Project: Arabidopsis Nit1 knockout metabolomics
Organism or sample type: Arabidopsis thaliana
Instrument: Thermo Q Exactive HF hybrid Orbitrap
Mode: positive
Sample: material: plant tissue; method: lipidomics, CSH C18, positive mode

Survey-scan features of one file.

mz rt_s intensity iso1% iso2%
519.405 226 9.0e5 26 -
785.584 226 7.0e5 60 -
408.773 226 5.4e5 60 -
789.469 226 5.1e5 - -
383.368 227 4.2e6 32 5
580.458 227 3.9e6 38 9
585.412 227 1.8e6 43 10
776.523 227 1.4e6 48 -
820.522 227 7.9e5 47 33
1147.838 227 5.1e5 89 19
559.437 227 3.0e6 38 9
307.227 227 5.7e5 - -
242.121 227 5.3e5 - -
506.421 228 1.9e6 38 4
766.549 228 1.8e6 49 -
559.473 228 8.5e5 35 -
759.445 228 8.4e5 48 -
734.499 228 8.3e5 27 -
836.530 228 7.4e5 56 -
489.394 228 6.6e5 34 -
209.081 228 6.3e5 - -
796.550 228 6.2e5 60 -
957.556 228 5.8e5 58 -
952.600 228 5.5e5 - -
715.432 228 2.7e6 50 10
782.498 228 2.0e6 41 -
770.534 228 7.0e5 37 -
737.415 228 6.0e5 52 -
301.141 229 1.6e6 15 -
413.267 229 7.1e5 30 -
632.395 229 5.0e5 44 -
441.298 229 2.8e6 26 -
774.505 230 4.1e6 48 -
464.374 230 3.8e6 38 7
216.095 230 8.6e5 - -
597.413 230 8.3e5 48 -
592.458 230 2.1e6 37 -
884.556 230 1.9e6 53 18
395.368 230 1.3e6 39 -
188.127 230 1.2e6 - -
804.540 230 1.1e6 58 -
188.133 230 7.9e5 - -
159.031 230 7.2e5 - -
949.529 230 6.4e5 - -
188.378 230 5.1e5 - -
956.632 230 1.1e6 - -
816.577 230 9.1e5 50 -
232.146 230 5.4e5 - -
494.384 230 5.1e5 18 -
693.450 232 2.5e6 - -
595.471 232 1.6e6 - -
791.541 232 4.3e6 - -
309.242 232 2.5e6 - -
469.280 232 1.9e6 - -
515.374 232 1.8e6 - -
128.062 232 1.5e6 - -
461.326 232 1.3e6 - -
501.358 232 1.3e6 - -
131.085 232 7.8e5 - -
146.360 232 4.0e6 - -
602.477 232 2.7e6 32 -
191.636 232 2.5e6 - -
834.613 232 2.0e6 - -
146.611 232 1.6e6 - -
191.882 232 5.7e5 - -
729.492 233 5.0e6 52 -
146.364 233 3.2e6 - -
233.190 233 3.0e6 - -
337.274 233 2.7e6 - -
475.342 233 2.3e6 - -
305.211 233 2.0e6 - -
333.243 233 1.9e6 - -
353.269 233 1.5e6 - -
146.614 233 1.5e6 - -
489.358 233 9.5e5 - -
597.486 233 8.9e5 - -
304.210 233 1.8e6 - -
215.180 233 1.6e6 - -
184.074 235 2.3e6 - -
195.133 235 2.2e6 - -
596.478 236 1.7e6 - -
238.657 236 5.5e6 19 -
238.900 236 4.8e6 - -
238.908 236 3.3e6 - -
776.540 236 1.3e6 - -
757.525 236 9.9e5 - -
153.372 236 5.5e5 - -
153.368 237 6.9e5 - -
602.479 237 6.4e5 - -
830.555 237 6.3e5 - -
822.566 238 5.2e6 46 -
982.647 238 2.8e6 77 -
826.596 238 2.7e6 44 -
411.786 238 2.4e6 61 -
711.480 238 2.1e6 - -
557.457 238 1.1e6 - -
569.433 238 9.0e5 - -
591.499 238 2.4e6 35 -
808.550 238 1.2e6 55 -
568.427 238 1.2e6 - -
413.802 238 6.7e5 - -
752.532 238 5.1e6 48 15
792.526 238 1.6e6 61 -
208.631 238 1.5e6 - -
208.638 238 9.9e5 - -
839.496 238 9.4e5 - -
630.510 238 7.9e5 - -
208.882 238 7.7e5 - -
646.505 238 5.1e5 - -
445.368 239 9.7e5 - -
573.452 239 5.9e5 - -
208.888 239 5.0e5 - -
774.565 239 7.1e5 - -
142.865 240 4.9e6 - -
190.130 240 4.4e6 - -
765.472 240 4.2e6 37 -
142.869 240 3.0e6 - -
190.375 240 3.0e6 - -
415.225 240 2.4e6 - -
143.116 240 2.0e6 - -
830.593 240 2.0e6 49 -
190.381 240 1.8e6 - -
185.868 240 1.7e6 - -
787.524 240 1.7e6 - -
465.262 240 1.7e6 - -
311.259 240 1.4e6 - -
433.332 240 1.4e6 - -
143.120 240 1.2e6 - -
185.874 240 1.1e6 - -
489.262 240 7.7e5 - -
447.251 240 7.6e5 - -
186.119 240 7.4e5 - -
760.889 240 6.6e5 - -
725.474 240 1.0e6 - -
159.031 240 7.7e5 - -
790.548 241 4.6e6 50 -
424.794 241 4.5e6 50 -
212.632 241 7.1e5 - -
767.476 241 5.1e5 - -
860.558 241 4.7e6 63 17
366.373 241 3.9e6 24 -
764.018 241 2.1e6 36 -
341.306 241 2.1e6 19 -
537.416 241 1.3e6 31 -
714.516 241 1.1e6 24 -
429.373 241 1.0e6 39 -
184.120 241 9.9e5 - -
608.465 241 7.8e5 - -
143.369 241 6.8e5 - -
184.125 241 6.8e5 - -
143.373 241 6.1e5 - -
772.549 242 2.2e6 46 -
835.526 242 2.2e6 - -
876.561 242 4.4e6 57 21
599.504 242 3.8e6 41 9
392.778 242 3.4e6 41 -
942.616 242 2.6e6 55 18
859.535 242 1.9e6 - -
392.288 242 1.8e6 - -
750.507 242 1.8e6 41 -
806.539 242 9.4e5 55 -
907.523 242 6.4e5 88 -
816.539 242 6.3e5 - -
824.542 242 5.0e5 57 -
855.500 243 1.5e6 41 21
802.597 243 1.3e6 47 -
478.390 243 5.4e5 - -
758.473 243 5.0e5 - -
686.477 243 1.0e6 43 -
156.113 243 8.5e5 - -
214.100 243 8.0e5 - -
947.572 243 7.1e5 64 -
214.078 244 1.5e6 - -
216.095 244 9.0e5 - -
236.074 244 9.0e5 - -
233.112 244 6.2e5 - -
904.601 244 5.5e6 47 17
410.778 244 1.4e6 46 -
806.579 244 1.2e6 67 -
783.503 244 5.4e6 50 -
769.487 244 4.6e6 47 -
820.550 244 4.2e6 52 -
959.572 244 2.1e6 59 22
236.168 244 1.6e6 - -
599.468 244 1.3e6 49 14
436.343 244 9.7e5 - -
535.412 244 9.2e5 46 -
300.145 244 8.9e5 - -
187.062 244 8.9e5 - -
622.445 244 8.0e5 30 -
563.443 244 6.1e5 55 -
939.550 245 4.1e6 78 39
780.482 245 8.0e5 48 -
816.577 245 7.6e5 40 -
726.508 245 7.3e5 46 -
427.394 245 6.1e5 - -
768.564 246 3.9e6 48 13
695.466 246 3.2e6 48 14
561.452 246 3.0e6 44 -
597.489 246 2.1e6 46 -
722.534 246 1.7e6 41 10
752.532 246 1.1e6 58 -
832.571 246 1.1e6 44 -
366.264 246 8.7e5 - -
798.566 246 8.5e5 45 -
800.581 246 8.2e5 42 -
311.259 246 6.3e5 - -
698.475 246 6.2e5 - -
838.545 246 6.0e5 54 -
543.442 246 5.6e5 35 -
748.550 246 5.1e5 52 -
774.506 246 5.1e5 48 -
403.771 247 4.2e6 42 -
214.080 247 1.3e6 - -
561.488 247 5.5e5 57 -
739.431 247 5.4e5 - -
205.086 247 5.1e6 13 -
806.533 247 3.1e6 47 -
717.448 247 2.7e6 49 -
324.217 247 2.7e6 23 -
785.515 247 7.8e5 - -
200.074 247 6.5e5 - -
551.426 247 5.0e5 44 -
228.105 247 5.0e5 - -
301.141 248 1.0e6 23 -
776.521 248 2.4e6 48 -
724.493 248 1.4e6 44 -
750.506 248 1.1e6 40 -
795.504 248 9.7e5 46 -
802.596 248 7.2e5 56 -
776.233 248 2.7e6 68 63
973.588 248 5.3e5 - -
909.555 249 1.7e6 50 -
521.457 249 8.4e5 34 -
893.590 249 8.4e5 67 -
968.633 249 5.9e5 55 -
418.390 249 5.5e5 - -
904.600 249 3.3e6 57 14
806.560 249 1.2e6 50 -
188.882 249 8.3e5 - -
812.580 249 7.8e5 82 -
159.011 249 5.6e5 - -
767.485 250 3.8e6 46 -
188.631 250 1.9e6 13 -
188.637 250 1.2e6 - -
748.541 250 5.4e5 - -
698.477 250 1.2e6 42 -
670.470 250 1.0e6 27 -
716.526 250 6.3e5 - -
350.255 250 5.9e5 - -
439.394 250 5.4e5 - -
188.888 250 5.4e5 - -
190.629 250 5.2e5 - -
686.476 251 2.6e6 48 11
848.582 251 5.9e5 - -
447.348 251 6.5e5 - -
772.547 251 6.5e5 47 -
435.361 251 5.2e5 - -
787.477 251 1.6e6 - -
340.358 251 8.6e5 - -
765.506 251 5.1e5 - -
191.884 252 4.5e6 - -
749.520 252 4.1e6 59 7
793.560 252 4.0e6 - -
191.890 252 3.0e6 - -
599.505 252 2.1e6 46 -
810.540 252 2.0e6 64 -
788.546 252 1.9e6 47 -
836.627 252 1.4e6 64 -
146.864 252 1.2e6 - -
766.163 252 1.1e6 - -
604.493 252 9.4e5 - -
146.868 252 8.9e5 - -
235.206 252 8.8e5 - -
192.872 252 5.4e5 - -
337.274 252 4.3e6 21 -
731.511 252 1.2e6 - -
547.472 252 2.2e6 - -
307.227 253 2.5e6 - -
736.514 253 2.2e6 - -
439.379 254 2.7e6 - -
196.165 254 6.0e5 - -
781.162 254 5.9e5 - -
257.211 255 4.3e6 - -
184.074 255 2.7e6 - -
457.390 255 9.6e5 - -
195.642 255 2.0e6 - -
686.477 255 3.4e6 44 -
239.154 255 1.6e6 - -
239.404 255 1.0e6 - -
961.589 256 3.7e6 - -
239.161 256 1.1e6 - -
219.048 256 9.7e5 - -
755.545 256 2.4e6 - -
429.373 257 5.1e6 28 -
451.358 257 3.5e6 35 -
444.406 257 3.5e6 - -
543.406 257 1.2e6 - -
337.274 257 3.8e6 17 -
819.573 257 3.2e6 - -
153.368 257 3.1e6 - -
333.243 257 2.9e6 - -
757.523 257 2.9e6 61 -
427.378 257 2.6e6 - -
153.372 257 2.5e6 - -
630.510 257 2.1e6 32 -
304.213 257 2.0e6 - -
822.600 257 1.9e6 - -
792.977 257 1.9e6 - -
792.170 257 1.8e6 - -
862.642 257 1.7e6 83 -
497.311 257 1.6e6 - -
153.619 257 1.4e6 - -
261.222 257 8.8e5 - -
153.622 257 8.2e5 - -
353.269 257 6.9e5 - -
503.374 258 1.7e6 - -
417.316 259 1.6e6 - -
160.076 259 1.5e6 - -
425.802 260 4.2e6 53 -
190.629 260 2.9e6 - -
143.369 260 2.3e6 - -
767.485 260 2.2e6 63 -
918.615 260 1.9e6 54 -
190.634 260 1.7e6 - -
143.373 260 1.6e6 - -
556.458 260 1.5e6 56 -
190.880 260 1.3e6 - -
311.259 260 1.1e6 - -
778.540 260 9.0e5 - -
143.620 260 8.6e5 - -
465.262 260 7.8e5 - -
186.373 260 7.5e5 - -
190.885 260 7.5e5 - -
790.563 260 3.5e6 60 -
143.877 260 5.7e5 - -
416.390 261 9.8e5 - -
143.873 261 7.1e5 - -
789.543 261 5.9e5 - -
214.102 261 1.0e6 - -
857.517 261 7.6e5 - -
447.348 261 6.6e5 - -
160.023 261 5.0e5 - -
216.095 261 8.3e5 - -
219.048 261 6.8e5 - -
281.165 262 6.5e5 - -
214.074 262 5.2e5 - -
641.515 262 5.3e6 45 11
752.523 262 4.5e6 43 -
184.624 262 3.5e6 - -
184.629 262 2.4e6 12 -
597.489 262 2.1e6 44 -
774.565 262 1.7e6 56 -
184.874 262 1.6e6 - -
184.880 262 1.0e6 - -
304.212 262 5.4e5 - -
245.658 262 5.1e5 - -
816.517 263 3.9e6 69 15
862.573 263 6.3e5 - -
1010.678 263 6.2e5 - -
761.491 263 8.1e5 - -
716.569 264 4.6e6 43 15
930.616 264 2.5e6 57 24
341.306 264 2.1e6 - -
438.504 264 2.0e6 47 -
944.631 264 2.0e6 58 15
949.588 264 1.3e6 71 -
702.552 264 1.2e6 27 -
549.488 264 1.2e6 46 -
759.502 264 1.0e6 - -
771.502 264 1.0e6 55 -
925.533 264 1.0e6 65 51
702.505 264 9.9e5 63 -
182.631 264 8.0e5 - -
427.379 264 7.9e5 - -
757.553 264 7.3e5 - -
903.564 264 7.2e5 - -
695.466 264 6.4e5 19 -
209.081 264 6.3e5 - -
710.477 264 6.2e5 - -
854.627 264 5.7e5 58 -
182.637 264 5.5e5 - -
783.570 264 5.4e5 - -
554.515 264 5.4e5 - -
191.071 264 5.2e5 - -
411.786 264 2.1e6 45 -
935.572 264 2.1e6 54 22
906.620 264 9.9e5 61 23
205.086 265 5.0e6 - -
905.580 265 2.7e6 55 13
671.466 265 2.2e6 41 13
392.288 265 2.0e6 15 -
785.518 265 1.9e6 48 16
693.448 265 1.7e6 39 -
601.519 265 1.6e6 37 6
911.572 265 1.4e6 62 -
878.576 265 1.4e6 51 -
728.525 265 8.8e5 55 -
782.498 265 7.7e5 39 -
601.484 265 7.6e5 - -
